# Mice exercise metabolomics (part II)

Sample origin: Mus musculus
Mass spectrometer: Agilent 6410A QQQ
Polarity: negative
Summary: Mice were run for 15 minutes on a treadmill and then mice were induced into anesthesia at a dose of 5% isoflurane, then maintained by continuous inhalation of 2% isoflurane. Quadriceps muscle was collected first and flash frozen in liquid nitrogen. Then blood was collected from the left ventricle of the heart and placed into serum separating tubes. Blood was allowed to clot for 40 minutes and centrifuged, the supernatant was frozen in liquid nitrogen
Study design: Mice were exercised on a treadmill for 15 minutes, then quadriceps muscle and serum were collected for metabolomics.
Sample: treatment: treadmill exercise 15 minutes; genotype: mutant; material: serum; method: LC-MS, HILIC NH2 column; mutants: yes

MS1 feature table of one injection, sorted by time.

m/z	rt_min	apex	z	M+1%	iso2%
425.362	3.28	1.4e3	-	-	-
134.074	3.28	1.3e3	-	-	-
345.090	3.28	7.8e2	-	-	-
509.219	3.30	2.1e3	1	28	-
794.545	3.30	2.1e3	-	-	-
767.542	3.30	1.6e3	-	-	-
130.993	3.30	1.5e3	-	-	-
341.202	3.30	1.3e3	-	-	-
641.462	3.30	1.2e3	-	-	-
394.978	3.30	1.0e3	-	-	-
385.139	3.30	9.6e2	-	-	-
222.099	3.32	1.2e3	-	-	-
530.299	3.32	1.0e3	-	-	-
794.950	3.32	9.9e2	-	-	-
249.035	3.33	2.9e3	-	-	-
258.075	3.33	2.6e3	-	-	-
353.342	3.33	1.2e3	-	-	-
399.119	3.33	1.1e3	-	-	-
844.564	3.33	9.5e2	-	-	-
411.353	3.33	9.1e2	-	-	-
383.142	3.35	2.0e3	-	-	-
391.270	3.35	1.1e3	-	-	-
136.891	3.35	8.5e2	-	-	-
249.036	3.37	2.5e3	-	-	-
199.805	3.37	1.2e3	-	-	-
365.341	3.37	1.2e3	-	-	-
248.046	3.37	9.0e2	-	-	-
136.893	3.37	8.0e2	-	-	-
134.895	3.38	2.4e3	-	-	-
397.333	3.38	1.5e3	-	-	-
272.056	3.38	1.2e3	-	-	-
241.215	3.38	9.8e2	-	-	-
160.842	3.38	8.5e2	-	-	-
555.238	3.40	3.4e3	1	33	-
339.326	3.40	2.3e3	-	-	-
367.106	3.40	2.1e3	-	-	-
261.058	3.40	2.0e3	-	-	-
227.201	3.40	1.3e3	-	-	-
274.056	3.40	1.2e3	-	-	-
390.269	3.42	3.3e3	-	-	-
